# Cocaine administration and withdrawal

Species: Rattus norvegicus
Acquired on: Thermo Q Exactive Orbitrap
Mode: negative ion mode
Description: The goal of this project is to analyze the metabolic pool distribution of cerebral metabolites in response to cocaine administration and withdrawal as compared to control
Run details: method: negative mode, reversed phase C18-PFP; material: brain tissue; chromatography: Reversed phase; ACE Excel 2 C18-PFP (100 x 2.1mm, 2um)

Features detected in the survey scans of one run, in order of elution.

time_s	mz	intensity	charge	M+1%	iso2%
112	192.1	7.0e3	-	-	-
112	452.2	6.0e3	-	-	-
112	381.3	5.8e3	-	-	-
112	356.1	1.7e4	-	-	-
112	284.8	1.2e4	-	-	-
113	488.2	1.6e4	-	-	-
113	241.1	1.1e4	-	-	-
113	125.0	9.2e3	-	-	-
113	650.2	6.1e3	-	-	-
113	274.1	3.1e4	-	-	-
113	526.3	3.0e4	1	36	19
113	521.2	1.6e4	1	27	-
113	414.2	1.2e4	-	-	-
113	337.1	8.4e3	-	-	-
113	530.3	7.0e3	-	-	-
113	349.2	6.8e3	-	-	-
113	520.3	6.7e3	-	-	-
113	696.2	6.3e3	-	-	-
113	552.2	5.9e3	-	-	-
113	206.1	5.9e3	-	-	-
113	215.1	3.0e4	-	-	-
113	331.1	2.9e4	-	-	-
113	715.2	2.1e4	1	51	-
113	385.3	2.0e4	-	-	-
113	231.2	1.6e4	-	-	-
113	540.4	1.6e4	-	-	-
113	358.2	1.3e4	-	-	-
113	332.2	1.2e4	-	-	-
113	596.3	1.2e4	1	50	-
113	239.1	9.5e3	-	-	-
113	541.4	9.5e3	-	-	-
113	346.1	8.9e3	-	-	-
113	154.1	8.4e3	-	-	-
113	367.3	8.3e3	-	-	-
113	551.2	7.9e3	-	-	-
113	774.4	7.5e3	-	-	-
113	400.4	6.9e3	-	-	-
113	737.3	6.8e3	-	-	-
113	894.3	6.7e3	-	-	-
113	542.4	6.4e3	-	-	-
113	598.2	6.2e3	-	-	-
113	472.3	6.1e3	-	-	-
113	560.3	5.8e3	-	-	-
113	333.2	5.8e3	-	-	-
114	218.1	4.1e4	-	-	-
114	245.1	4.0e4	1	16	-
114	249.1	2.8e4	1	21	-
114	315.2	1.6e4	-	-	-
114	187.1	1.3e4	1	19	-
114	308.3	1.2e4	1	31	-
114	344.3	1.1e4	-	-	-
114	359.3	7.3e3	-	-	-
114	316.2	7.2e3	-	-	-
114	283.2	6.2e3	-	-	-
114	256.2	6.0e3	-	-	-
114	311.1	1.9e4	1	22	-
114	240.1	1.9e4	-	-	-
114	476.2	1.0e4	1	29	-
114	234.2	9.6e3	-	-	-
114	379.2	8.5e3	-	-	-
114	298.2	6.8e3	-	-	-
114	858.3	6.8e3	1	79	-
115	549.2	4.9e4	1	35	-
115	523.2	6.5e3	-	-	-
115	375.2	1.6e4	1	25	22
115	329.0	1.2e4	1	33	-
115	940.2	1.1e4	1	70	-
115	683.2	1.1e4	-	-	-
115	351.2	1.0e4	-	-	-
115	516.3	9.9e3	-	-	-
115	556.2	8.6e3	-	-	-
115	300.3	8.5e3	-	-	-
115	147.1	8.3e3	-	-	-
115	572.2	7.8e3	-	-	-
115	314.2	7.8e3	-	-	-
115	289.2	6.9e3	-	-	-
115	557.2	6.8e3	-	-	-
115	301.2	6.6e3	-	-	-
115	536.2	5.9e3	-	-	-
116	293.2	1.9e4	-	-	-
116	322.2	1.9e4	1	24	-
116	368.3	1.7e4	-	-	-
116	438.3	9.8e3	-	-	-
116	517.4	7.7e3	-	-	-
116	355.1	7.7e3	-	-	-
116	535.3	6.6e3	-	-	-
116	194.1	1.4e4	-	-	-
117	424.1	6.1e3	-	-	-
117	434.1	4.0e4	1	27	-
117	387.1	1.8e4	1	29	-
117	842.2	7.7e3	-	-	-
118	445.1	3.9e4	1	25	-
118	467.2	9.2e3	1	37	-
118	905.8	6.1e3	-	-	-
118	134.0	3.5e4	-	-	-
118	541.3	6.1e3	-	-	-
118	555.2	5.9e3	-	-	-
118	361.1	1.3e4	1	25	18
118	300.2	1.2e4	-	-	-
118	129.0	1.2e4	-	-	-
118	533.1	1.2e4	1	33	-
118	627.4	8.0e3	-	-	-
118	306.1	7.8e3	1	29	-
118	653.1	6.8e3	-	-	-
119	410.2	9.1e3	-	-	-
119	745.1	7.8e3	1	38	-
119	639.2	6.0e3	-	-	-
119	843.2	6.0e3	-	-	-
119	194.0	3.6e4	-	-	-
119	716.6	1.0e4	1	45	-
119	702.2	7.7e3	1	50	-
120	477.2	1.7e4	1	30	-
120	694.3	1.4e4	-	-	-
120	592.2	2.0e4	1	35	-
120	695.2	1.3e4	-	-	-
120	319.1	1.1e4	-	-	-
120	475.2	9.6e3	-	-	-
120	591.5	9.0e3	-	-	-
120	402.2	7.6e3	1	31	-
120	724.7	7.1e3	-	-	-
121	961.7	1.2e4	1	35	-
121	590.3	1.0e4	-	-	-
121	725.2	7.5e3	1	51	-
121	762.3	7.0e3	-	-	-
121	637.3	6.0e3	-	-	-
121	215.1	1.2e4	-	-	-
121	178.1	6.5e3	-	-	-
122	416.1	3.2e4	1	22	-
122	331.2	2.3e4	1	24	-
122	93.0	2.0e4	-	-	-
122	477.2	1.3e4	-	-	-
123	179.1	7.1e3	-	-	-
123	622.2	6.4e3	-	-	-
123	754.1	3.9e4	1	42	8
123	411.2	1.6e4	1	21	-
123	337.1	1.4e4	1	20	-
123	930.0	1.2e4	1	26	-
123	563.9	5.8e3	-	-	-
123	540.2	2.6e4	1	26	12
123	182.0	1.7e4	-	-	-
123	616.2	8.4e3	-	-	-
123	138.0	7.4e3	-	-	-
123	833.9	7.0e3	1	68	-
124	315.2	3.0e4	1	17	11
124	502.1	2.3e4	1	33	21
124	549.2	1.7e4	1	54	-
124	129.1	1.4e4	-	-	-
124	261.2	1.1e4	-	-	-
124	780.1	1.0e4	1	44	16
124	632.4	9.8e3	-	-	-
124	455.3	8.4e3	-	-	-
124	310.1	7.2e3	-	-	-
124	355.1	7.0e3	-	-	-
125	395.2	2.1e4	-	-	-
125	584.1	1.0e4	-	-	-
125	221.2	7.9e3	-	-	-
125	484.3	7.2e3	-	-	-
125	201.2	6.3e3	-	-	-
125	434.2	6.1e3	-	-	-
125	653.0	1.4e4	1	33	-
125	236.0	1.3e4	-	-	-
125	864.1	8.4e3	-	-	-
125	869.2	6.9e3	1	65	-
125	480.2	6.6e3	-	-	-
125	677.2	6.3e3	-	-	-
126	376.8	4.8e4	1	18	-
126	399.1	2.1e4	1	28	15
126	728.0	1.2e4	-	-	-
126	865.1	9.7e3	1	52	-
126	675.3	6.5e3	-	-	-
126	888.2	5.8e3	1	41	-
126	260.2	2.3e4	-	-	-
126	181.2	9.4e3	-	-	-
126	539.1	9.3e3	-	-	-
127	576.2	2.3e4	1	26	-
127	288.2	1.3e4	-	-	-
127	707.2	1.2e4	-	-	-
127	719.2	6.2e3	-	-	-
127	683.0	4.9e4	1	25	12
127	545.1	3.5e4	1	30	10
127	897.1	1.1e4	1	57	-
127	616.2	8.2e3	-	-	-
127	588.2	8.2e3	-	-	-
127	617.2	7.3e3	-	-	-
127	551.3	6.7e3	-	-	-
128	743.9	3.8e4	1	24	-
128	645.0	2.2e4	1	36	-
128	735.1	1.4e4	1	64	-
128	454.1	9.7e3	-	-	-
128	762.3	9.4e3	-	-	-
128	810.6	8.9e3	-	-	-
128	387.1	7.6e3	-	-	-
128	933.1	6.3e3	-	-	-
128	748.9	6.3e3	-	-	-
128	837.7	6.0e3	-	-	-
128	943.8	3.8e4	1	49	-
128	153.1	2.2e4	-	-	-
128	372.2	1.3e4	-	-	-
128	874.3	1.3e4	-	-	-
128	721.0	6.7e3	-	-	-
128	795.9	3.3e4	1	28	-
128	392.1	2.1e4	1	38	-
128	772.7	2.0e4	1	38	-
128	792.0	2.0e4	-	-	-
128	727.0	1.9e4	-	-	-
128	315.2	1.5e4	-	-	-
128	640.1	1.3e4	-	-	-
128	394.2	9.6e3	-	-	-
128	921.4	9.5e3	-	-	-
128	672.0	9.0e3	-	-	-
128	751.0	8.1e3	-	-	-
128	278.2	6.8e3	-	-	-
128	297.2	6.2e3	-	-	-
129	396.2	1.6e4	-	-	-
129	524.0	1.3e4	-	-	-
129	795.1	1.2e4	-	-	-
129	587.2	1.1e4	-	-	-
129	682.3	8.1e3	-	-	-
129	382.3	6.1e3	-	-	-
129	604.2	5.8e3	-	-	-
129	395.2	3.5e4	-	-	-
129	569.0	3.0e4	-	-	-
129	731.2	2.9e4	1	33	-
129	643.4	2.7e4	-	-	-
129	563.3	2.5e4	-	-	-
129	648.4	2.5e4	-	-	-
129	439.3	2.4e4	1	18	-
129	415.5	2.1e4	-	-	-
129	573.1	2.1e4	-	-	-
129	608.2	2.0e4	1	36	-
129	275.1	1.9e4	1	29	26
129	253.2	1.8e4	-	-	-
129	730.6	1.6e4	-	-	-
129	647.4	1.4e4	-	-	-
129	558.6	1.2e4	-	-	-
129	791.8	1.2e4	-	-	-
129	658.0	1.1e4	-	-	-
129	854.2	9.3e3	-	-	-
129	666.1	9.2e3	1	64	-
129	250.1	9.2e3	-	-	-
129	786.1	9.2e3	-	-	-
129	829.9	8.4e3	-	-	-
129	800.8	8.1e3	-	-	-
129	763.1	7.9e3	-	-	-
129	749.3	7.4e3	-	-	-
129	691.9	7.2e3	1	52	-
129	596.3	6.9e3	1	48	-
129	848.3	6.8e3	-	-	-
129	767.4	6.6e3	-	-	-
129	435.2	6.4e3	-	-	-
129	219.1	6.4e3	-	-	-
129	335.1	6.3e3	-	-	-
129	438.3	6.2e3	-	-	-
129	621.9	6.1e3	-	-	-
130	559.3	4.3e4	-	-	-
130	638.3	3.9e4	-	-	-
130	473.1	3.3e4	1	43	22
130	686.4	2.9e4	1	38	17
130	639.3	2.6e4	1	28	-
130	706.1	2.2e4	1	51	29
130	570.0	2.0e4	1	42	28
130	849.3	1.6e4	-	-	-
130	410.4	1.3e4	-	-	-
130	548.3	1.2e4	-	-	-
130	864.3	9.9e3	1	64	-
130	206.2	9.8e3	-	-	-
130	705.2	9.8e3	-	-	-
130	681.3	9.1e3	-	-	-
130	973.8	8.6e3	-	-	-
130	615.6	8.5e3	-	-	-
130	254.2	7.8e3	-	-	-
130	863.2	7.4e3	-	-	-
130	879.2	7.0e3	-	-	-
130	591.1	6.9e3	-	-	-
130	485.5	6.8e3	-	-	-
130	433.4	6.7e3	-	-	-
130	523.2	6.6e3	-	-	-
130	811.0	6.1e3	-	-	-
130	495.3	6.0e3	-	-	-
130	695.8	6.0e3	-	-	-
130	941.1	5.8e3	-	-	-
130	593.1	5.8e3	-	-	-
130	340.1	4.6e4	1	19	-
130	349.2	2.0e4	-	-	-
130	339.4	1.7e4	-	-	-
130	301.1	1.6e4	-	-	-
130	844.2	1.3e4	1	77	-
130	650.3	1.3e4	1	67	-
130	699.0	1.3e4	1	33	-
130	884.0	1.2e4	-	-	-
130	353.1	1.1e4	-	-	-
130	434.2	1.1e4	-	-	-
130	371.3	1.1e4	-	-	-
130	646.4	1.1e4	-	-	-
130	116.1	1.0e4	-	-	-
130	374.2	1.0e4	1	30	-
130	226.1	9.7e3	-	-	-
130	974.8	9.2e3	1	68	-
130	161.1	8.8e3	-	-	-
130	308.9	8.3e3	-	-	-
130	376.2	7.9e3	-	-	-
130	383.5	7.7e3	-	-	-
130	671.1	7.6e3	-	-	-
130	878.7	7.5e3	-	-	-
130	984.3	7.5e3	-	-	-
130	314.2	7.2e3	-	-	-
130	467.1	7.2e3	1	40	-
130	663.3	7.0e3	1	46	-
130	995.1	6.9e3	-	-	-
130	677.2	6.7e3	-	-	-
130	613.0	6.5e3	-	-	-
130	401.2	6.1e3	-	-	-
130	657.3	5.9e3	-	-	-
130	910.1	5.8e3	-	-	-
130	827.5	4.4e4	-	-	-
130	630.7	4.3e4	1	25	-
130	350.2	2.4e4	1	33	25
130	859.3	1.7e4	1	64	-
130	649.3	1.5e4	-	-	-
130	552.2	1.5e4	-	-	-
130	445.2	1.2e4	1	30	-
130	653.1	1.0e4	-	-	-
130	855.3	8.9e3	-	-	-
130	867.5	8.8e3	1	82	-
130	302.1	8.2e3	-	-	-
130	384.1	7.8e3	-	-	-
130	463.3	7.7e3	-	-	-
130	525.2	7.2e3	-	-	-
130	961.8	7.0e3	-	-	-
130	324.2	6.9e3	-	-	-
130	887.4	6.8e3	1	76	-
130	589.2	6.8e3	-	-	-
130	582.1	6.8e3	-	-	-
130	327.2	6.2e3	-	-	-
130	905.0	6.0e3	-	-	-
131	518.2	4.6e4	-	-	-
131	222.0	3.9e4	1	20	-
131	241.2	3.4e4	1	14	12
131	724.1	2.2e4	-	-	-
131	721.3	2.0e4	-	-	-
131	551.2	1.9e4	-	-	-
131	505.1	1.6e4	-	-	-
131	655.2	8.7e3	-	-	-
131	527.1	8.5e3	-	-	-
131	869.3	8.0e3	-	-	-
131	520.3	7.4e3	-	-	-
131	883.0	7.2e3	-	-	-
131	162.1	5.9e3	-	-	-
131	926.5	1.0e4	1	42	-
131	949.3	7.7e3	-	-	-
131	765.3	7.4e3	-	-	-
131	740.8	6.9e3	-	-	-
132	420.2	1.5e4	1	37	-
132	265.1	1.5e4	1	20	-
132	939.0	6.2e3	-	-	-
132	580.1	6.2e3	-	-	-
132	288.1	1.5e4	-	-	-
132	938.3	6.1e3	-	-	-
133	297.2	1.5e4	-	-	-
133	614.8	7.1e3	-	-	-
133	712.2	2.2e4	-	-	-
133	654.0	2.0e4	-	-	-
133	720.2	1.3e4	-	-	-
133	396.2	1.2e4	-	-	-
133	378.2	9.1e3	-	-	-
133	454.0	8.7e3	-	-	-
133	584.1	8.2e3	1	54	-
133	392.2	7.1e3	1	32	-
134	416.2	2.6e4	1	41	-
134	735.2	1.7e4	1	46	-
134	719.2	1.6e4	-	-	-
134	461.2	1.5e4	1	36	-
134	772.8	1.3e4	1	50	-
134	724.8	9.4e3	1	73	-
134	795.0	8.0e3	-	-	-
134	755.2	5.8e3	-	-	-
134	730.0	1.7e4	-	-	-
134	458.1	1.6e4	1	29	-
134	770.8	1.5e4	1	55	-
134	368.2	9.4e3	-	-	-
135	373.1	4.0e4	-	-	-
135	358.2	2.0e4	-	-	-
135	606.0	1.7e4	-	-	-
135	122.0	1.3e4	-	-	-
135	607.3	1.1e4	-	-	-
135	731.8	1.1e4	1	65	-
135	460.2	8.3e3	-	-	-
135	729.2	8.0e3	-	-	-
135	754.1	7.1e3	-	-	-
135	866.5	6.8e3	-	-	-
135	525.3	5.9e3	1	48	-
135	608.0	3.5e4	1	38	13
135	367.1	2.0e4	-	-	-
136	455.2	1.2e4	-	-	-
136	271.1	9.6e3	-	-	-
136	727.8	8.9e3	-	-	-
136	521.3	7.5e3	1	48	-
136	333.0	6.9e3	-	-	-
136	758.2	6.5e3	1	61	-
136	282.2	3.2e4	1	23	-
